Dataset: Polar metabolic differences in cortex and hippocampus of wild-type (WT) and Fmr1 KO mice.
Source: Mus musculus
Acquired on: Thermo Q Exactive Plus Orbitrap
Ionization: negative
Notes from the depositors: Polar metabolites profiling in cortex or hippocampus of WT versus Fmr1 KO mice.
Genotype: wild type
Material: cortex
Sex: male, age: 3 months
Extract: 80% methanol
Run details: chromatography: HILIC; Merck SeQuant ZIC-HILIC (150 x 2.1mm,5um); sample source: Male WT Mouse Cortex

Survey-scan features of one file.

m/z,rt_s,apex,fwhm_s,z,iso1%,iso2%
145.086,318,3.9e4,10,-,-,-
192.001,319,1.0e5,21,-,-,-
172.986,319,7.3e4,17,-,-,-
614.538,319,6.4e4,4,-,-,-
89.007,319,5.8e4,13,-,-,-
329.037,319,4.5e4,10,-,-,-
326.082,319,3.9e4,12,-,-,-
131.090,321,2.8e5,31,-,-,-
129.018,321,2.4e5,75,-,-,-
203.103,321,1.6e5,31,-,-,-
217.035,321,1.0e5,21,-,-,-
919.486,321,7.2e4,11,-,-,-
187.124,321,6.1e4,11,-,-,-
187.025,321,5.9e4,7,-,-,-
348.953,321,4.7e4,23,-,-,-
257.083,321,3.7e4,14,-,-,-
687.145,321,4.2e4,50,-,-,-
226.968,322,5.1e4,20,-,-,-
182.988,322,5.0e4,9,-,-,-
925.718,322,4.8e4,21,-,-,-
258.921,322,4.4e4,21,-,-,-
290.983,322,4.3e4,18,-,-,-
156.056,322,3.8e4,7,-,-,-
131.035,323,2.9e5,11,-,-,-
157.051,323,2.6e5,7,-,-,-
133.051,323,1.9e5,7,-,-,-
223.039,323,1.6e5,19,1,4,-
193.071,323,1.6e5,23,-,-,-
686.142,323,1.6e5,24,-,-,-
122.035,323,1.5e5,16,-,-,-
175.062,323,1.2e5,16,-,-,-
271.975,323,1.0e5,20,-,-,-
172.061,323,1.0e5,20,-,-,-
183.067,323,9.4e4,4,-,-,-
213.089,323,9.4e4,14,-,-,-
160.051,323,7.1e4,17,-,-,-
228.089,323,7.0e4,3,-,-,-
173.046,323,7.0e4,17,-,-,-
267.110,323,6.7e4,21,-,-,-
119.024,323,6.5e4,17,-,-,-
289.986,323,5.9e4,14,-,-,-
138.018,323,4.6e4,23,-,-,-
229.083,323,4.6e4,9,-,-,-
224.094,323,4.4e4,4,-,-,-
916.472,323,4.2e4,9,-,-,-
210.078,323,4.1e4,10,-,-,-
133.059,323,4.0e4,6,-,-,-
208.072,323,3.7e4,6,-,-,-
269.979,324,2.5e5,23,-,-,-
425.094,324,7.3e4,13,1,28,-
115.020,325,3.9e5,23,-,-,-
192.997,325,3.3e5,24,-,-,-
143.107,325,2.9e5,194,-,-,-
89.032,325,2.3e5,9,-,-,-
114.023,325,8.9e4,24,-,-,-
291.090,325,8.7e4,14,-,-,-
146.071,325,7.9e4,10,-,-,-
127.050,325,4.2e4,7,-,-,-
185.117,325,3.9e4,9,-,-,-
164.082,325,3.9e4,13,-,-,-
240.870,325,3.8e4,4,-,-,-
272.980,325,3.6e4,17,-,-,-
89.050,326,3.8e5,9,-,-,-
89.029,326,1.8e5,14,-,-,-
342.567,326,1.4e5,9,-,-,-
272.972,326,7.2e4,20,-,-,-
220.178,326,5.5e4,4,-,-,-
243.100,326,3.8e4,4,-,-,-
177.077,328,6.7e4,13,-,-,-
133.030,328,5.8e4,10,-,-,-
330.131,328,5.1e4,27,-,-,-
147.029,328,4.5e4,24,-,-,-
387.077,328,4.0e4,17,-,-,-
252.965,328,3.8e4,11,-,-,-
201.113,328,3.7e4,26,-,-,-
261.079,328,1.6e5,19,-,-,-
287.990,328,1.4e5,23,-,-,-
115.075,329,2.9e5,170,-,-,-
233.084,329,1.3e5,17,-,-,-
103.039,331,2.9e5,49,-,-,-
129.018,331,2.3e5,7,-,-,-
152.001,331,1.7e5,10,-,-,-
110.035,331,1.1e5,9,-,-,-
115.039,331,9.0e4,56,-,-,-
108.055,331,4.9e4,19,-,-,-
329.048,331,4.8e4,24,-,-,-
232.087,331,3.9e4,10,-,-,-
187.125,331,3.9e4,6,-,-,-
290.082,331,3.9e4,17,-,-,-
129.055,332,9.0e4,227,-,-,-
307.105,332,6.8e4,16,-,-,-
492.172,332,5.8e4,12,-,-,-
119.060,332,4.3e4,9,-,-,-
126.030,332,4.0e4,9,-,-,-
365.091,333,2.6e5,15,1,19,3
198.078,333,8.2e4,36,-,-,-
364.095,333,7.2e4,13,-,-,-
372.105,333,5.4e4,15,-,-,-
146.035,333,5.1e4,7,-,-,-
461.079,333,5.1e4,14,-,-,-
190.072,333,4.4e4,9,-,-,-
235.039,335,3.3e5,20,1,8,-
208.072,335,5.9e4,19,-,-,-
260.083,335,5.1e4,19,-,-,-
135.065,335,4.8e4,13,-,-,-
100.984,335,4.4e4,10,-,-,-
173.092,335,3.9e4,10,-,-,-
129.018,336,3.0e5,6,-,-,-
247.063,336,1.0e5,9,1,18,-
470.189,336,5.8e4,19,1,22,-
738.272,336,5.0e4,13,-,-,-
131.070,336,4.2e4,17,-,-,-
202.108,336,3.9e4,11,-,-,-
281.089,336,5.5e4,19,1,12,-
152.001,338,3.7e5,11,-,-,-
231.098,338,8.3e4,16,1,13,-
709.019,338,4.6e4,13,-,-,-
196.072,339,1.5e5,24,-,-,-
760.253,339,4.4e4,14,-,-,-
173.117,339,3.8e4,30,-,-,-
579.119,341,4.8e4,32,1,30,-
201.051,341,4.4e4,17,-,-,-
129.018,342,3.6e5,6,-,-,-
218.086,342,1.1e5,21,-,-,-
173.046,342,4.8e4,16,-,-,-
290.059,342,4.1e4,30,-,-,-
89.020,343,1.8e5,6,-,-,-
267.085,343,1.1e5,11,-,-,-
130.040,343,1.0e5,10,-,-,-
95.024,343,5.3e4,9,-,-,-
135.024,343,3.8e4,6,-,-,-
119.060,343,3.8e4,14,-,-,-
103.998,343,3.7e4,29,-,-,-
267.062,345,1.2e5,21,-,-,-
136.027,345,9.2e4,23,-,-,-
847.201,345,6.9e4,20,-,-,-
287.125,345,5.5e4,29,-,-,-
140.071,345,5.1e4,45,-,-,-
138.066,345,4.9e4,7,-,-,-
803.236,345,4.6e4,16,-,-,-
190.072,345,3.9e4,13,-,-,-
216.089,345,3.8e4,17,-,-,-
289.056,345,3.7e5,32,-,-,-
590.196,345,5.6e4,17,-,-,-
267.097,345,4.5e4,20,-,-,-
110.035,346,6.4e4,7,-,-,-
176.056,346,6.3e4,24,-,-,-
97.039,346,4.4e4,11,-,-,-
293.070,346,4.3e4,22,-,-,-
308.081,347,2.1e5,26,-,-,-
543.141,348,3.0e5,20,1,21,7
268.071,348,2.8e5,22,-,-,-
322.114,348,2.3e5,26,1,16,-
396.116,348,2.0e5,19,1,19,-
478.162,348,1.1e5,24,-,-,-
357.089,348,1.0e5,37,1,18,-
182.049,348,9.0e4,19,-,-,-
573.111,348,8.9e4,18,-,-,-
505.173,348,8.7e4,16,1,24,-
302.000,348,6.4e4,26,-,-,-
330.069,348,3.2e5,15,-,-,-
542.144,348,7.5e4,20,-,-,-
305.030,348,6.0e4,28,-,-,-
352.051,348,4.6e4,17,-,-,-
294.993,349,7.7e4,33,-,-,-
825.218,349,5.3e4,17,1,41,-
309.084,349,4.3e4,20,-,-,-
195.044,349,4.0e4,19,-,-,-
89.020,351,1.1e5,7,-,-,-
139.050,351,7.2e4,40,-,-,-
158.046,351,3.8e4,16,-,-,-
331.073,351,4.0e4,16,-,-,-
247.046,352,2.8e5,18,1,12,-
455.154,352,1.1e5,18,-,-,-
319.097,352,5.7e4,32,-,-,-
206.163,352,4.4e4,138,-,-,-
365.050,352,4.1e4,22,-,-,-
414.127,352,3.7e4,14,-,-,-
208.028,353,1.6e5,19,-,-,-
150.039,353,8.7e4,19,-,-,-
445.115,353,7.8e4,17,-,-,-
418.098,353,7.6e4,25,-,-,-
100.039,353,6.9e4,36,-,-,-
130.050,353,5.8e4,30,-,-,-
141.091,353,5.6e4,39,-,-,-
93.016,353,4.9e4,148,-,-,-
253.050,355,2.6e5,20,1,6,-
418.129,355,4.1e4,49,1,20,-
322.009,355,3.7e4,17,-,-,-
449.025,355,1.0e5,22,1,20,-
438.107,355,4.3e4,17,1,13,-
244.094,356,3.9e4,26,-,-,-
320.062,358,1.3e5,14,-,-,-
453.103,358,1.2e5,10,1,15,-
264.088,358,7.7e4,28,-,-,-
236.005,358,6.1e4,16,-,-,-
477.135,358,4.8e4,20,-,-,-
142.065,358,4.2e4,13,-,-,-
143.082,358,4.2e4,20,-,-,-
302.052,358,8.9e4,13,-,-,-
144.029,359,3.6e5,10,-,-,-
142.998,359,2.8e5,20,-,-,-
230.103,359,2.3e5,32,-,-,-
254.015,359,1.9e5,20,-,-,-
127.050,359,1.0e5,29,-,-,-
116.049,359,9.4e4,17,-,-,-
169.061,359,9.1e4,24,-,-,-
182.012,359,6.3e4,16,-,-,-
305.081,359,5.2e4,20,-,-,-
165.077,359,4.3e4,6,-,-,-
143.045,361,2.2e5,26,-,-,-
173.008,361,2.0e5,23,-,-,-
145.061,361,1.5e5,26,-,-,-
78.958,361,1.1e5,10,-,-,-
125.071,361,9.0e4,26,-,-,-
493.146,361,6.8e4,13,-,-,-
379.100,361,5.9e4,12,1,24,-
350.999,361,4.5e4,14,-,-,-
135.944,361,3.7e4,36,-,-,-
155.082,362,1.4e5,27,-,-,-
338.073,362,1.2e5,18,-,-,-
192.033,362,7.6e4,23,-,-,-
154.050,362,5.5e4,17,-,-,-
268.059,362,5.3e4,27,-,-,-
209.054,362,4.4e4,14,-,-,-
159.077,362,4.2e4,22,-,-,-
137.060,362,4.1e4,26,-,-,-
351.050,362,6.8e4,17,-,-,-
126.018,364,2.8e5,22,-,-,-
136.039,364,1.3e5,22,-,-,-
225.064,364,1.1e5,16,1,14,-
175.024,364,6.2e4,19,-,-,-
136.051,365,3.8e5,6,-,-,-
92.024,365,3.8e5,12,-,-,-
105.045,365,3.6e5,7,-,-,-
121.040,365,3.5e5,10,-,-,-
121.051,365,3.3e5,7,-,-,-
159.067,365,3.3e5,6,-,-,-
133.051,365,3.2e5,7,-,-,-
150.066,365,3.0e5,12,-,-,-
107.043,365,3.0e5,6,-,-,-
124.050,365,2.8e5,6,-,-,-
175.062,365,2.7e5,6,-,-,-
110.035,365,2.6e5,22,-,-,-
147.067,365,2.6e5,6,-,-,-
82.040,365,2.5e5,12,-,-,-
162.066,365,2.5e5,6,-,-,-
123.055,365,2.5e5,6,-,-,-
107.024,365,2.4e5,6,-,-,-
81.044,365,2.3e5,12,-,-,-
186.078,365,2.3e5,16,-,-,-
149.046,365,2.2e5,26,-,-,-
108.019,365,2.1e5,12,-,-,-
98.023,365,2.1e5,33,-,-,-
172.062,365,2.0e5,6,-,-,-
95.024,365,2.0e5,6,-,-,-
146.071,365,2.0e5,6,-,-,-
160.051,365,1.8e5,6,-,-,-
177.077,365,1.7e5,6,-,-,-
187.062,365,1.7e5,6,-,-,-
202.073,365,1.6e5,6,-,-,-
125.034,365,1.6e5,6,-,-,-
161.046,365,1.5e5,6,-,-,-
93.008,365,1.5e5,6,-,-,-
138.066,365,1.4e5,6,-,-,-
137.035,365,1.4e5,6,-,-,-
133.040,365,1.4e5,6,-,-,-
99.019,365,1.3e5,6,-,-,-
173.046,365,1.3e5,6,-,-,-
216.089,365,1.3e5,6,-,-,-
119.024,365,1.2e5,7,-,-,-
213.089,365,1.2e5,6,-,-,-
228.088,365,1.2e5,17,-,-,-
108.055,365,1.2e5,6,-,-,-
116.024,365,1.2e5,7,-,-,-
134.071,365,1.2e5,6,-,-,-
184.062,365,1.2e5,6,-,-,-
135.055,365,1.1e5,6,-,-,-
96.055,365,1.1e5,13,-,-,-
201.077,365,1.1e5,7,-,-,-
158.046,365,1.1e5,6,-,-,-
152.046,365,1.0e5,16,-,-,-
213.078,365,9.9e4,56,-,-,-
200.094,365,9.8e4,6,-,-,-
120.019,365,9.8e4,6,-,-,-
336.057,365,9.7e4,13,-,-,-
161.082,365,9.3e4,6,-,-,-
150.030,365,9.2e4,6,-,-,-
97.039,365,9.1e4,6,-,-,-
188.057,365,9.1e4,6,-,-,-
174.066,365,9.0e4,6,-,-,-
111.055,365,9.0e4,12,-,-,-
166.061,365,8.9e4,6,-,-,-
164.046,365,8.8e4,6,-,-,-
94.029,365,8.5e4,20,-,-,-
156.056,365,8.5e4,6,-,-,-
191.093,365,8.5e4,6,-,-,-
114.018,365,8.2e4,19,-,-,-
86.023,365,8.2e4,25,-,-,-
162.078,365,7.9e4,6,-,-,-
89.013,365,7.8e4,9,-,-,-
158.071,365,7.5e4,6,-,-,-
160.062,365,7.5e4,6,-,-,-
123.019,365,7.3e4,12,-,-,-
133.059,365,7.2e4,6,-,-,-
229.084,365,6.9e4,4,-,-,-
211.073,365,6.9e4,4,-,-,-
178.061,365,6.9e4,6,-,-,-
96.008,365,6.7e4,23,-,-,-
169.051,365,6.6e4,6,-,-,-
113.034,365,6.4e4,23,-,-,-
255.100,365,6.4e4,4,-,-,-
164.082,365,6.4e4,6,-,-,-
200.057,365,6.1e4,7,-,-,-
176.082,365,5.7e4,9,-,-,-
243.100,365,5.6e4,3,-,-,-
241.084,365,5.4e4,4,-,-,-
137.046,365,5.4e4,7,-,-,-
227.105,365,5.0e4,4,-,-,-
84.044,365,5.0e4,22,-,-,-
151.050,365,4.9e4,13,-,-,-
232.084,365,4.7e4,3,-,-,-
226.073,365,4.4e4,6,-,-,-
164.115,365,4.3e4,42,-,-,-
230.068,365,4.3e4,4,-,-,-
244.084,365,4.2e4,3,-,-,-
269.116,365,4.0e4,4,-,-,-
223.074,365,3.9e4,4,-,-,-
117.055,365,3.9e4,26,-,-,-
224.094,365,3.9e4,9,-,-,-
257.116,365,3.7e4,4,-,-,-
199.015,366,7.8e4,25,-,-,-
154.086,366,6.2e4,170,-,-,-
88.039,368,2.1e5,20,-,-,-
116.034,368,1.6e5,26,-,-,-
104.034,368,3.9e4,25,-,-,-
708.684,368,3.7e4,6,-,-,-
377.049,369,3.0e5,36,-,-,-
74.023,369,1.6e5,38,-,-,-
203.067,369,1.4e5,30,-,-,-
78.958,371,1.5e5,6,-,-,-
292.167,371,4.4e4,29,-,-,-
325.071,371,3.8e4,13,-,-,-
119.034,372,3.5e5,20,-,-,-
124.985,372,1.5e5,12,-,-,-
130.040,374,3.9e5,9,-,-,-
90.008,374,2.8e5,73,-,-,-
144.056,374,1.8e5,9,-,-,-
148.062,374,1.2e5,19,-,-,-
183.067,374,1.1e5,9,-,-,-
190.043,374,1.0e5,23,-,-,-
225.089,374,9.8e4,5,-,-,-
96.976,374,8.9e4,53,-,-,-
203.093,374,7.6e4,7,-,-,-
237.089,374,7.6e4,7,-,-,-
174.066,374,7.2e4,7,-,-,-
239.105,374,5.4e4,7,-,-,-
191.057,374,5.3e4,6,-,-,-
117.045,374,4.9e4,6,-,-,-
178.061,374,4.5e4,6,-,-,-
188.093,374,3.8e4,6,-,-,-
157.051,375,3.6e5,9,-,-,-
189.077,375,1.6e5,9,-,-,-
198.078,375,1.5e5,9,-,-,-
210.078,375,1.1e5,9,-,-,-
146.035,375,9.8e4,10,-,-,-
119.024,375,9.2e4,9,-,-,-
114.018,375,8.4e4,7,-,-,-
214.073,375,7.4e4,7,-,-,-
212.094,375,7.2e4,16,-,-,-
119.060,375,6.6e4,22,-,-,-
164.046,375,6.5e4,6,-,-,-
108.038,375,5.8e4,7,-,-,-
108.055,375,5.7e4,7,-,-,-
142.040,375,5.6e4,6,-,-,-
160.062,375,5.2e4,6,-,-,-
174.078,375,5.2e4,7,-,-,-
146.054,375,5.1e4,6,-,-,-
150.030,375,4.6e4,6,-,-,-
127.989,375,4.1e4,17,-,-,-
110.023,375,4.0e4,26,-,-,-
125.037,375,4.0e4,10,-,-,-
179.056,375,3.7e4,7,-,-,-
140.045,375,3.7e4,6,-,-,-
186.025,377,2.3e5,33,-,-,-
124.994,377,1.7e5,17,-,-,-
264.060,377,1.1e5,23,1,16,-
187.025,377,7.0e4,30,-,-,-
124.982,377,6.6e4,12,-,-,-
336.079,377,5.7e4,20,-,-,-
78.958,378,1.6e5,6,-,-,-
126.904,378,9.4e4,25,-,-,-
288.946,378,6.9e4,10,-,-,-
144.957,378,6.6e4,19,-,-,-
306.943,379,5.6e4,16,1,11,-
315.003,381,3.0e5,15,-,-,-
116.070,381,2.8e5,9,-,-,-
125.990,381,2.5e5,22,-,-,-
243.081,381,1.8e5,19,-,-,-
376.934,381,1.4e5,21,1,18,-
